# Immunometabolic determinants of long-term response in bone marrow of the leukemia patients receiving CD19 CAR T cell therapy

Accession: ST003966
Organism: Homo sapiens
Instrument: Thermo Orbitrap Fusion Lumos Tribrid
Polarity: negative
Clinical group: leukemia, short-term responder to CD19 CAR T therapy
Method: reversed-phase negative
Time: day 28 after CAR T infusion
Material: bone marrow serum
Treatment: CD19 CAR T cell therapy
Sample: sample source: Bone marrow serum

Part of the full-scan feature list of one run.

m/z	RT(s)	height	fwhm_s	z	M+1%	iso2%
136.910	806	7.9e5	16	-	-	-
285.909	806	5.8e5	20	-	-	-
152.979	806	4.1e5	20	-	-	-
309.857	806	3.7e5	20	-	-	-
349.867	806	3.6e5	14	-	-	-
143.939	806	2.2e5	15	-	-	-
170.871	807	7.0e5	13	-	-	-
229.874	807	6.4e5	18	-	-	-
182.897	807	3.7e5	15	-	-	-
257.914	807	2.3e5	17	-	-	-
328.829	807	2.3e5	13	-	-	-
386.841	807	2.2e5	13	-	-	-
456.786	807	2.1e5	15	-	-	-
320.887	808	6.8e5	17	-	-	-
172.868	808	5.2e5	13	-	-	-
340.836	808	3.8e5	12	-	-	-
144.943	808	3.3e5	17	-	-	-
335.862	808	3.0e5	13	-	-	-
231.871	808	2.8e5	17	-	-	-
275.880	808	2.6e5	17	-	-	-
126.881	808	7.2e5	13	-	-	-
123.946	808	6.0e5	19	-	-	-
188.933	808	3.9e5	15	-	-	-
334.864	808	3.0e5	12	-	-	-
187.861	808	2.8e5	11	-	-	-
482.790	808	2.7e5	11	1	32	-
105.936	808	2.6e5	18	-	-	-
404.847	808	2.1e5	12	-	-	-
180.900	809	1.1e6	16	-	-	-
209.927	809	7.1e5	21	-	-	-
136.863	809	6.6e5	14	-	-	-
326.830	809	5.8e5	10	-	-	-
162.839	809	5.5e5	13	-	-	-
160.842	809	5.3e5	13	-	-	-
128.878	809	4.9e5	13	-	-	-
297.827	809	3.8e5	16	-	-	-
197.890	809	3.5e5	10	-	-	-
321.872	809	3.0e5	16	-	-	-
379.190	809	2.6e5	17	-	-	-
455.787	809	2.5e5	14	-	-	-
523.775	809	2.3e5	11	-	-	-
189.858	809	2.2e5	11	-	-	-
498.784	809	6.7e5	13	1	20	-
258.916	809	4.1e5	17	-	-	-
434.143	809	3.0e5	13	1	37	-
348.859	809	2.2e5	17	-	-	-
138.907	810	2.6e5	15	-	-	-
385.833	810	2.4e5	16	-	-	-
240.911	810	2.1e5	18	-	-	-
233.931	810	8.8e5	22	-	-	-
453.787	810	5.5e5	12	1	22	-
521.774	810	4.4e5	13	-	-	-
305.861	810	3.5e5	16	-	-	-
365.884	810	3.1e5	20	-	-	-
356.831	810	2.7e5	16	-	-	-
375.843	811	4.0e5	15	-	-	-
207.919	811	3.3e5	13	-	-	-
500.785	811	2.1e5	13	1	51	-
424.115	812	4.3e5	10	-	-	-
420.842	812	3.9e5	16	-	-	-
469.782	812	2.8e5	13	-	-	-
237.930	812	2.2e5	20	-	-	-
221.842	812	2.2e5	20	-	-	-
274.859	812	2.0e5	23	-	-	-
219.845	813	3.7e5	19	-	-	-
118.927	813	3.7e5	6	-	-	-
199.898	813	2.5e5	12	-	-	-
137.899	813	2.5e5	14	-	-	-
350.858	813	2.0e5	17	-	-	-
135.902	814	6.8e5	17	-	-	-
252.916	814	3.9e5	8	-	-	-
197.902	814	2.4e5	16	-	-	-
242.887	814	2.3e5	9	-	-	-
217.866	814	1.0e6	11	-	-	-
122.894	814	2.0e5	15	-	-	-
414.086	816	4.9e5	9	1	21	59
466.795	816	2.3e5	19	-	-	-
101.941	817	9.3e5	21	1	8	8
213.919	817	2.9e5	9	-	-	-
174.926	817	2.3e5	10	-	-	-
130.936	818	3.0e5	10	-	-	-
494.790	819	2.1e5	21	-	-	-
294.831	819	3.6e5	24	1	26	-
163.897	820	1.0e6	14	-	-	-
290.854	820	7.9e5	20	-	-	-
407.782	820	6.3e5	23	1	21	-
121.905	820	4.6e5	13	-	-	-
165.894	820	3.9e5	9	-	-	-
116.922	820	2.1e5	10	-	-	-
174.864	820	2.1e5	22	-	-	-
358.841	820	2.0e5	14	-	-	-
231.885	820	2.4e5	11	-	-	-
246.864	821	3.4e5	22	-	-	-
118.932	823	5.9e5	7	-	-	-
212.911	823	5.4e5	10	-	-	-
116.923	823	3.7e5	5	-	-	-
119.907	827	9.6e5	6	-	-	-
118.932	827	7.1e5	4	-	-	-
219.845	827	4.0e5	3	-	-	-
162.983	827	2.4e5	55	-	-	-
